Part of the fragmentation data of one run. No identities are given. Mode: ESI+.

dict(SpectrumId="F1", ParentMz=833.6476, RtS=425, masses=np.array([156.076,167.114,184.072,198.140,213.117,291.149,359.216,367.384,387.240,390.198,391.022,462.328,463.346,533.323,551.299,552.304,573.494,645.428,771.496,801.567,831.526,831.594]), heights=np.array([40,47,80,39,39,40,51,39,42,39,43,43,39,47,100,45,69,54,46,39,66,41]))

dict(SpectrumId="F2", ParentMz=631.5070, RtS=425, masses=np.array([170.115,181.085,189.057,305.135,307.190,312.215,315.223,317.174,326.187,331.183,331.222,342.258,383.318,389.248,447.286,564.388,611.922,621.416,628.403,628.904,629.412,629.909]), heights=np.array([21,19,16,26,21,19,17,21,15,22,25,16,16,53,19,21,15,21,54,45,100,30]))

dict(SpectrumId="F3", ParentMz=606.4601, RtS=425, masses=np.array([107.088,165.087,198.151,215.183,283.262,295.226,308.233,317.172,351.176,365.132,403.294,421.342,521.409,543.379,547.340,582.345,603.390,603.439,604.394,604.428,604.436,604.446]), heights=np.array([19,24,20,20,40,22,21,22,22,25,20,22,42,40,19,24,76,70,100,26,35,45]))

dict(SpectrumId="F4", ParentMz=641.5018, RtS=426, masses=np.array([167.106,171.102,179.074,197.073,235.125,267.154,287.301,317.166,365.137,407.330,437.326,455.364,469.348,478.422,595.400,606.395,606.897,607.394,625.443,638.407,638.460,639.449]), heights=np.array([34,26,17,25,19,18,18,17,25,19,29,18,22,17,22,28,27,28,19,18,20,100]))

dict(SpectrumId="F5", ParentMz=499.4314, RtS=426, masses=np.array([107.084,119.086,131.082,133.102,135.115,161.131,164.152,173.133,175.148,176.154,187.148,189.162,191.180,192.182,206.114,213.114,217.193,231.141,335.228,379.338,439.357,497.359]), heights=np.array([16,21,14,27,16,14,16,16,65,15,14,100,57,18,12,15,24,16,15,20,12,34]))

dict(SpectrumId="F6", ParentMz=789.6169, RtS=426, masses=np.array([179.105,184.073,196.136,198.135,258.051,301.209,347.272,359.179,393.223,465.318,479.224,496.322,507.272,513.295,550.023,645.420,661.493,785.554,786.050,786.549,787.494,787.535]), heights=np.array([24,34,18,18,17,19,29,18,17,21,17,25,43,18,19,18,18,58,100,48,33,34]))

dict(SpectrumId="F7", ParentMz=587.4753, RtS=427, masses=np.array([59.903,91.055,137.049,150.099,182.139,189.098,199.096,247.133,249.159,257.879,290.189,319.180,347.224,356.189,358.189,367.346,378.003,570.359,584.384,584.892,585.387,585.876]), heights=np.array([12,10,10,10,11,10,12,12,10,10,12,11,15,11,10,10,11,10,100,53,74,12]))

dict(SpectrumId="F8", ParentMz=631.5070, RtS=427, masses=np.array([95.087,111.046,133.104,140.078,157.119,170.984,197.148,221.077,237.108,279.171,286.167,331.208,333.172,389.250,448.284,505.338,515.331,517.353,589.349,590.352,628.417,629.401]), heights=np.array([41,43,41,38,46,42,39,42,44,39,45,50,61,42,67,63,38,52,100,40,87,49]))

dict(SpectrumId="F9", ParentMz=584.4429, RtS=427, masses=np.array([109.118,111.042,146.158,178.098,232.131,237.169,283.156,283.254,383.236,385.333,389.314,406.143,407.346,425.303,427.274,431.308,514.348,517.328,519.357,580.861,581.371,582.408]), heights=np.array([50,49,48,53,49,49,67,50,49,47,48,51,47,57,48,47,54,54,57,56,100,58]))

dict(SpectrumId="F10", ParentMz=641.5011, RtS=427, masses=np.array([133.102,171.114,189.090,197.075,227.141,261.110,275.201,309.197,331.219,338.227,406.348,409.283,425.336,431.283,437.342,439.372,455.347,485.331,595.453,606.397,638.447,639.456]), heights=np.array([19,23,17,39,18,18,31,17,19,17,19,17,17,20,30,18,17,22,21,22,18,100]))

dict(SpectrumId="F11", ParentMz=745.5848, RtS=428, masses=np.array([107.085,137.072,137.133,161.135,167.178,184.072,191.104,208.130,227.087,275.206,344.097,377.203,389.404,392.222,401.234,417.233,452.267,463.251,464.261,491.269,743.464,743.509]), heights=np.array([27,27,32,42,26,29,26,29,30,35,28,40,26,27,42,49,26,100,37,33,40,65]))

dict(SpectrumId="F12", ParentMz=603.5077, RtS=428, masses=np.array([109.100,149.096,163.070,163.090,177.139,184.125,201.130,228.150,246.150,249.021,274.137,310.162,311.166,317.169,370.195,391.270,405.318,490.228,536.341,544.372,601.337,601.418]), heights=np.array([54,52,38,37,34,60,51,62,54,34,38,43,47,63,36,35,34,44,35,34,38,100]))

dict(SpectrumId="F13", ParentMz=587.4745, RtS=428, masses=np.array([107.086,121.100,135.121,135.158,165.094,194.133,214.135,223.172,250.149,261.144,278.044,317.167,332.191,377.145,422.250,498.809,584.383,584.888,585.380,585.425,585.504,585.887]), heights=np.array([33,28,30,27,31,27,32,28,29,65,29,48,29,29,37,29,76,64,100,28,28,30]))

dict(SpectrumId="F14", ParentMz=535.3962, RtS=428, masses=np.array([123.090,123.116,123.159,159.102,176.118,211.066,222.988,225.146,228.083,229.117,263.165,314.278,417.283,467.331,475.324,476.316,487.381,493.358,532.318,532.368,533.341,533.386]), heights=np.array([46,61,56,44,44,48,47,50,48,43,47,56,44,50,95,55,44,47,48,100,82,89]))

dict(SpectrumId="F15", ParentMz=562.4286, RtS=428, masses=np.array([177.136,177.163,245.074,251.129,253.097,261.143,267.167,283.308,289.145,309.285,321.706,322.188,336.255,347.264,359.218,493.356,559.260,559.351,559.414,560.091,560.126,560.422]), heights=np.array([5,6,5,5,7,8,5,5,9,5,5,5,5,7,10,5,5,6,100,6,7,39]))

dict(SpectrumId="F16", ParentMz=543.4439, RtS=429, masses=np.array([105.068,140.108,163.074,183.128,191.102,191.182,250.077,277.173,287.162,291.119,312.156,319.222,335.319,341.211,447.914,481.350,512.046,540.362,540.800,540.862,541.358,541.864]), heights=np.array([37,38,40,49,44,34,41,37,40,37,34,33,38,45,39,36,48,100,37,80,88,44]))

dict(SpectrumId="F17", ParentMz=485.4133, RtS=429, masses=np.array([93.074,105.071,111.080,120.091,137.137,147.113,157.088,161.141,163.148,172.125,189.162,191.181,213.111,231.130,231.223,257.251,300.173,313.273,425.335,426.358,427.340,437.263]), heights=np.array([13,23,25,13,23,16,21,13,19,15,22,20,100,18,14,16,13,39,16,14,13,15]))

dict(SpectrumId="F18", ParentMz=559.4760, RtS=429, masses=np.array([129.112,131.089,139.110,151.113,154.051,155.106,156.982,178.061,185.149,207.107,235.131,246.161,272.199,301.209,303.059,309.158,319.225,347.258,450.349,512.331,540.411,556.351]), heights=np.array([19,18,19,34,19,30,19,21,21,19,23,22,19,100,19,25,24,19,19,18,25,26]))

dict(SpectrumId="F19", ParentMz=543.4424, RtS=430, masses=np.array([95.094,109.105,124.087,139.117,150.056,169.014,191.177,200.086,216.173,233.112,234.189,249.138,333.246,360.283,362.313,377.028,487.389,539.773,540.350,540.852,541.362,541.858]), heights=np.array([37,27,28,31,28,33,33,27,32,43,27,27,30,28,27,29,27,31,93,100,61,48]))

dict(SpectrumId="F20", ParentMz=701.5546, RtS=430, masses=np.array([158.085,194.087,263.123,299.140,333.213,347.221,361.231,378.226,401.229,403.194,403.252,409.264,415.284,419.223,431.260,449.209,499.354,563.342,641.288,641.448,698.506,699.452]), heights=np.array([30,34,40,36,32,31,41,35,75,60,65,44,40,63,43,45,31,33,33,37,33,100]))

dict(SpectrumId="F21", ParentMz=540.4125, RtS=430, masses=np.array([139.070,161.130,167.103,180.035,183.143,199.062,209.077,224.049,237.153,263.129,267.196,275.102,314.275,321.243,427.676,450.340,463.303,465.318,503.357,523.350,537.368,538.376]), heights=np.array([20,23,23,26,22,23,25,25,23,22,21,24,33,37,21,22,34,20,24,22,100,66]))

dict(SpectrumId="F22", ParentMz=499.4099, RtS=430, masses=np.array([118.053,121.012,129.072,161.094,163.110,189.114,191.113,191.187,203.178,218.115,241.068,257.151,265.163,322.241,323.803,335.264,345.214,372.168,381.274,465.337,496.390,497.358]), heights=np.array([27,26,22,23,24,22,28,23,22,23,22,25,25,22,22,26,25,23,22,42,24,100]))

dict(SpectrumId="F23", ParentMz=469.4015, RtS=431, masses=np.array([97.063,99.048,105.090,107.083,135.077,138.093,139.046,163.130,173.049,175.080,203.185,205.120,214.142,237.203,240.984,281.249,313.262,403.366,430.299,466.827,467.309,467.325]), heights=np.array([88,68,80,70,71,68,86,68,76,74,68,74,73,74,73,88,68,74,83,82,71,100]))

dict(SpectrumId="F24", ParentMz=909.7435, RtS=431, masses=np.array([135.082,199.112,301.213,335.176,423.320,456.247,465.341,481.326,505.353,509.349,510.351,563.364,567.381,631.426,674.454,905.542,905.598,906.478,906.516,906.573,906.758,907.583]), heights=np.array([32,30,43,35,34,33,39,31,45,57,42,47,35,36,33,35,44,31,38,38,37,100]))

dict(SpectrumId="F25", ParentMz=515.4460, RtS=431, masses=np.array([95.085,95.879,125.093,133.062,145.123,157.100,174.124,175.108,183.103,230.115,237.224,239.239,248.128,248.165,257.247,258.250,344.190,404.229,456.314,477.350,496.379,513.355]), heights=np.array([25,20,19,25,19,19,35,31,32,21,19,26,37,32,100,22,26,21,42,28,26,61]))

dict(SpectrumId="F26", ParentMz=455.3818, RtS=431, masses=np.array([107.087,109.066,115.062,119.088,123.048,144.083,153.126,171.111,177.168,179.102,181.125,203.132,205.122,215.140,217.182,239.229,277.172,313.281,327.153,331.136,423.303,453.320]), heights=np.array([42,39,42,42,42,39,50,64,39,44,46,44,42,39,41,75,42,47,44,41,39,100]))

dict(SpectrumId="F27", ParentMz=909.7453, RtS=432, masses=np.array([129.069,173.138,320.149,355.191,376.882,387.244,441.212,451.309,457.246,481.354,484.347,495.376,614.413,699.480,883.215,893.593,905.620,906.575,906.619,907.507,907.576,907.645]), heights=np.array([45,43,57,67,50,81,46,100,51,60,54,60,50,48,45,46,53,71,63,76,62,69]))

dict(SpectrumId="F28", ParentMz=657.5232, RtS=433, masses=np.array([82.866,95.092,117.891,119.081,133.129,141.120,146.102,181.230,209.126,210.039,277.165,301.825,307.189,317.180,336.186,361.199,361.232,375.209,589.358,624.917,654.428,655.438]), heights=np.array([54,52,51,53,53,56,64,58,56,53,80,68,55,68,59,100,74,53,56,51,79,69]))

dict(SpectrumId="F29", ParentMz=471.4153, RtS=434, masses=np.array([121.104,123.042,129.067,142.128,145.100,150.139,161.127,189.145,228.981,245.157,247.126,312.904,338.790,349.279,391.183,397.287,432.224,450.230,450.268,453.337,465.107,468.311]), heights=np.array([68,72,68,63,71,62,69,71,65,60,71,74,66,82,62,100,76,79,63,71,72,62]))

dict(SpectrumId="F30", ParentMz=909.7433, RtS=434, masses=np.array([125.096,216.129,219.106,321.228,385.200,388.227,395.276,440.265,492.331,497.827,507.369,508.362,511.289,511.355,529.401,535.354,571.389,587.328,629.404,687.436,901.953,907.591]), heights=np.array([57,59,55,54,54,65,55,55,77,57,55,79,100,64,52,52,55,54,54,62,53,99]))

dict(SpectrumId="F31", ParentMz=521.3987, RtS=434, masses=np.array([86.887,123.118,137.951,161.105,166.061,209.079,209.167,210.085,211.094,227.177,239.224,245.141,249.121,258.265,267.121,267.212,313.273,314.271,333.279,386.755,464.678,519.370]), heights=np.array([8,18,8,8,9,34,8,15,100,8,8,13,8,10,20,8,45,16,9,10,11,22]))

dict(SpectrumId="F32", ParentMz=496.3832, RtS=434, masses=np.array([64.986,107.067,121.108,123.078,125.095,135.139,150.132,171.105,227.132,227.168,229.198,243.115,245.139,313.275,377.262,456.318,463.320,477.453,481.349,493.357,493.399,494.341]), heights=np.array([36,31,31,47,28,28,29,69,53,29,30,42,28,34,39,30,31,52,78,100,48,58]))

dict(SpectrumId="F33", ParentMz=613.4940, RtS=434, masses=np.array([92.057,161.093,173.165,175.146,183.106,191.179,209.121,260.122,274.191,305.790,315.158,317.175,319.188,320.028,327.235,331.185,341.210,381.167,391.198,545.340,580.370,611.413]), heights=np.array([12,23,14,16,12,13,14,16,12,13,13,100,22,16,19,18,14,14,13,35,13,26]))

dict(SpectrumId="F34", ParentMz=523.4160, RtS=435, masses=np.array([95.087,103.075,109.102,131.849,136.082,145.104,159.129,181.128,193.146,209.077,211.095,217.165,229.096,240.136,257.252,267.121,313.273,314.280,332.209,335.264,377.299,521.348]), heights=np.array([9,8,10,8,9,8,9,8,9,22,100,9,8,9,16,12,61,17,8,13,8,70]))

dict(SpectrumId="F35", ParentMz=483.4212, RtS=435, masses=np.array([109.104,111.081,124.968,132.092,135.119,146.103,171.102,182.112,186.137,189.090,198.126,225.140,239.124,247.311,269.786,283.237,331.180,403.310,467.292,469.350,481.351,481.409]), heights=np.array([21,15,16,17,16,16,17,17,18,22,15,19,15,16,20,15,19,19,16,16,100,17]))

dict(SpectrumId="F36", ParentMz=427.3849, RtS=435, masses=np.array([56.031,105.071,106.071,109.101,110.136,120.058,124.041,135.070,159.119,160.114,161.132,177.096,177.170,191.177,202.160,203.179,224.067,253.187,253.225,255.216,313.298,352.225]), heights=np.array([83,97,93,93,100,79,81,76,83,90,88,76,98,76,76,76,81,83,79,86,97,98]))

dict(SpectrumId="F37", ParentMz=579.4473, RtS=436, masses=np.array([172.107,199.152,213.128,225.111,237.043,247.176,253.082,255.213,266.969,267.122,268.129,309.207,321.157,323.145,390.200,419.304,451.954,470.427,533.407,561.489,576.385,577.388]), heights=np.array([31,20,19,18,20,19,22,18,18,67,39,19,23,27,20,18,19,18,19,21,39,100]))

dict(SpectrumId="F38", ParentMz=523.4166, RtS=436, masses=np.array([125.095,161.092,166.936,171.099,173.133,175.111,209.079,210.082,211.094,212.101,213.169,239.182,245.139,265.104,267.122,268.125,313.273,314.276,335.255,465.660,520.357,521.344]), heights=np.array([8,5,5,7,8,5,55,10,55,8,5,7,16,13,26,5,33,11,12,7,6,100]))

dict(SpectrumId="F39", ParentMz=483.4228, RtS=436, masses=np.array([91.053,95.052,103.851,109.063,109.098,125.100,134.071,159.021,161.130,171.103,179.112,190.114,194.135,199.764,203.157,227.021,227.132,239.228,335.213,478.783,480.351,481.350]), heights=np.array([13,15,13,15,15,16,13,12,12,21,13,12,13,14,17,13,22,27,13,13,15,100]))

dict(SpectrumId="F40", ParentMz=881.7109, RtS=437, masses=np.array([149.098,159.119,211.090,321.207,455.285,523.363,524.383,535.702,545.338,547.352,566.376,567.345,585.368,658.427,709.482,731.446,877.519,877.619,878.555,878.616,879.515,879.587]), heights=np.array([62,56,57,82,68,100,72,51,71,53,55,61,52,52,51,54,57,53,87,64,57,79]))

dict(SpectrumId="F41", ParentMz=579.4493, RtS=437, masses=np.array([97.098,115.054,127.069,133.104,167.150,169.102,177.088,179.063,183.099,184.111,192.113,206.115,267.123,279.195,289.097,300.996,321.152,323.183,365.295,491.335,576.379,577.387]), heights=np.array([28,27,32,28,28,28,31,29,31,28,28,28,65,29,32,35,32,34,29,53,40,100]))

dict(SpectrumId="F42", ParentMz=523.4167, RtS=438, masses=np.array([101.009,105.075,109.102,124.059,155.092,171.127,173.079,178.866,203.185,204.122,209.080,211.094,212.095,245.143,265.110,267.118,268.124,313.273,503.362,515.015,520.373,521.345]), heights=np.array([4,5,4,4,5,4,4,4,4,4,15,47,6,8,5,32,4,21,5,4,5,100]))

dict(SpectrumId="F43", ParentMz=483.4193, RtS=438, masses=np.array([62.033,69.040,75.098,95.106,97.102,107.084,117.070,125.096,129.070,150.091,169.089,171.104,208.098,217.130,225.221,227.129,229.108,240.244,296.717,368.361,425.356,481.354]), heights=np.array([18,17,16,17,21,29,17,46,19,18,17,100,18,17,18,28,17,22,18,18,16,47]))

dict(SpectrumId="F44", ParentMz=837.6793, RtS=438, masses=np.array([151.123,178.098,196.055,253.153,276.200,278.087,279.212,285.208,365.146,367.167,401.272,427.105,492.333,521.333,523.363,545.342,557.379,579.347,833.571,834.517,835.547,835.560]), heights=np.array([31,31,31,36,30,29,27,28,47,45,28,30,44,37,100,32,28,28,28,39,57,49]))

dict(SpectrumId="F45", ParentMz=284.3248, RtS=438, masses=np.array([97.061,97.075,105.940,107.090,127.098,135.033,158.160,172.162,197.134,200.206,224.243,228.176,271.298,272.143]), heights=np.array([55,76,67,81,55,100,71,64,59,85,40,66,53,45]))

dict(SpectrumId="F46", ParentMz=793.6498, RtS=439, masses=np.array([107.083,165.089,194.116,195.192,223.169,239.182,243.135,245.136,335.141,374.250,379.221,423.263,437.319,469.272,473.314,544.784,720.489,737.425,789.488,789.553,790.538,791.543]), heights=np.array([62,51,41,49,42,40,42,44,45,43,48,53,44,55,42,44,41,48,41,52,64,100]))

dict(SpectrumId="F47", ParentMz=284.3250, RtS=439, masses=np.array([97.073,111.079,120.093,177.162,200.023,200.200,209.052,265.139]), heights=np.array([54,74,69,54,100,96,69,57]))

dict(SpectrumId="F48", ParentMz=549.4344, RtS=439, masses=np.array([135.119,149.059,167.968,211.096,228.173,230.144,233.071,237.111,249.109,261.143,267.117,307.193,318.213,339.286,350.358,376.041,383.337,447.349,484.426,545.364,547.344,547.398]), heights=np.array([18,20,22,100,19,18,26,19,21,34,19,23,18,42,20,22,21,21,20,21,74,45]))

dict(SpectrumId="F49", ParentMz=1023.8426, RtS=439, masses=np.array([93.092,171.102,270.185,279.120,485.256,509.314,515.326,519.350,521.348,522.345,523.359,524.362,525.367,537.389,545.351,547.352,549.371,551.391,565.401,1021.560,1021.681,1021.780]), heights=np.array([4,5,5,5,6,6,5,4,9,6,100,39,12,5,8,6,12,5,5,4,7,5]))

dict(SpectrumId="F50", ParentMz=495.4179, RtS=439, masses=np.array([75.880,100.098,142.081,160.989,161.140,165.087,173.123,181.192,183.109,187.028,221.103,254.955,313.262,327.067,371.251,379.264,380.256,381.276,423.279,424.292,479.340,493.354]), heights=np.array([40,32,33,30,36,35,31,37,32,33,35,39,84,31,38,53,33,100,39,52,39,47]))

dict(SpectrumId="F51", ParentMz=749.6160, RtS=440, masses=np.array([105.070,203.059,207.070,240.087,295.228,303.122,318.241,380.248,381.466,387.213,444.100,463.243,483.402,505.337,507.322,511.339,590.861,636.428,729.602,745.474,746.477,747.494]), heights=np.array([59,50,50,48,48,50,49,49,54,60,50,52,55,59,65,66,53,54,52,54,72,100]))

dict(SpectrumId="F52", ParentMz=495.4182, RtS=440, masses=np.array([80.039,95.091,133.097,179.089,192.149,201.166,202.961,239.125,240.158,268.247,300.283,313.272,331.767,381.275,382.278,408.925,439.317,477.349,489.367,491.366,492.329,493.798]), heights=np.array([19,19,20,16,21,16,19,45,19,16,19,29,16,100,20,23,33,17,16,16,28,17]))

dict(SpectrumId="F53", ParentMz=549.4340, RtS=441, masses=np.array([105.070,119.093,158.997,169.107,207.004,209.078,237.105,239.121,267.118,288.185,297.125,304.370,313.904,324.176,329.204,339.293,347.235,366.276,369.300,461.315,476.402,547.363]), heights=np.array([21,20,20,22,19,39,22,22,19,28,19,19,24,20,25,21,22,20,22,20,21,100]))

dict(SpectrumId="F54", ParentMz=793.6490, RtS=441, masses=np.array([142.085,155.087,183.122,209.124,257.165,292.230,303.212,307.186,317.185,325.197,339.193,435.229,449.326,450.323,501.321,507.296,527.340,548.001,579.418,653.330,790.531,791.508]), heights=np.array([25,27,26,25,24,24,29,24,35,26,25,27,100,29,36,28,27,25,26,31,56,77]))

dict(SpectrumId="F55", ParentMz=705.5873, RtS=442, masses=np.array([115.050,167.109,177.163,197.089,207.786,213.114,235.778,243.181,246.898,251.112,281.974,347.265,361.241,375.220,403.247,491.335,621.567,623.666,627.924,702.460,703.441,703.475]), heights=np.array([35,35,35,36,35,58,37,48,39,35,35,53,46,38,60,48,36,37,46,70,100,94]))

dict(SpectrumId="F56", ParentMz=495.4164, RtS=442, masses=np.array([99.048,107.090,151.116,174.090,179.100,195.112,226.287,235.134,240.137,296.816,313.298,357.211,379.259,381.272,382.274,399.263,400.273,439.320,440.320,440.378,484.321,493.340]), heights=np.array([38,38,39,36,43,35,40,46,35,42,35,39,42,100,37,37,36,48,40,71,39,58]))

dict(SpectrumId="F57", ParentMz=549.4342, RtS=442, masses=np.array([109.107,125.024,165.084,208.796,211.093,230.133,236.205,249.106,253.136,277.153,290.217,307.177,322.165,323.896,354.790,384.050,415.315,422.290,489.334,536.149,547.359,547.416]), heights=np.array([22,25,21,22,32,21,25,30,20,22,22,22,21,21,22,25,23,21,21,21,100,46]))

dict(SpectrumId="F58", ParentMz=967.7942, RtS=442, masses=np.array([127.076,195.102,283.087,305.137,329.305,449.338,450.334,485.272,494.351,495.366,497.363,523.356,538.377,545.377,547.349,605.319,625.360,825.548,936.006,963.638,964.843,965.638]), heights=np.array([22,22,23,26,22,26,37,43,23,49,25,24,31,21,24,23,22,22,25,26,22,100]))

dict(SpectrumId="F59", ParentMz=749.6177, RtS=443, masses=np.array([131.090,159.082,161.100,195.790,223.090,227.096,237.154,251.027,318.245,373.239,404.294,406.355,415.113,421.269,495.213,504.369,533.445,593.377,724.803,745.485,746.516,747.478]), heights=np.array([68,47,51,49,100,47,48,48,49,49,55,53,50,60,48,58,56,52,55,49,75,80]))

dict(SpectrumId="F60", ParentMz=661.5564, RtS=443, masses=np.array([125.057,137.137,197.081,218.130,246.177,275.166,295.208,305.168,331.160,365.147,389.160,400.245,403.192,587.930,618.452,633.396,637.366,641.457,658.182,658.432,659.447,659.505]), heights=np.array([22,21,21,24,24,23,26,25,28,32,22,21,26,25,23,21,22,21,24,39,100,65]))

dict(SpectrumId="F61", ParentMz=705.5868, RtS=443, masses=np.array([125.099,150.137,154.088,158.970,171.105,179.105,207.145,255.244,281.102,283.013,313.280,335.140,381.228,451.249,455.376,483.345,494.938,599.155,696.092,702.461,703.481,704.016]), heights=np.array([28,28,27,25,34,27,26,28,25,27,26,26,37,26,29,29,29,27,28,39,100,27]))

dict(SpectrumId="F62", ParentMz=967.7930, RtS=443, masses=np.array([181.107,184.076,187.150,191.108,191.179,395.338,439.331,449.325,450.333,451.345,452.816,455.348,456.352,491.341,493.337,499.376,569.338,589.416,640.518,805.525,872.316,965.644]), heights=np.array([18,18,22,18,24,37,27,77,100,21,19,51,18,22,19,24,25,18,20,19,23,37]))

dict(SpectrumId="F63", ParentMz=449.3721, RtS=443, masses=np.array([92.063,98.025,119.088,122.863,133.099,133.131,134.080,144.059,148.078,154.120,159.112,187.145,193.078,193.123,194.135,205.117,239.120,267.167,270.250,297.090,315.229,418.286]), heights=np.array([68,90,90,81,98,85,66,80,80,66,66,68,71,80,68,66,76,78,76,100,71,76]))

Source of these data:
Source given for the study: LapTop
Acquired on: maXis
Study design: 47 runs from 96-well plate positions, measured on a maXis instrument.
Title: LapTop v2
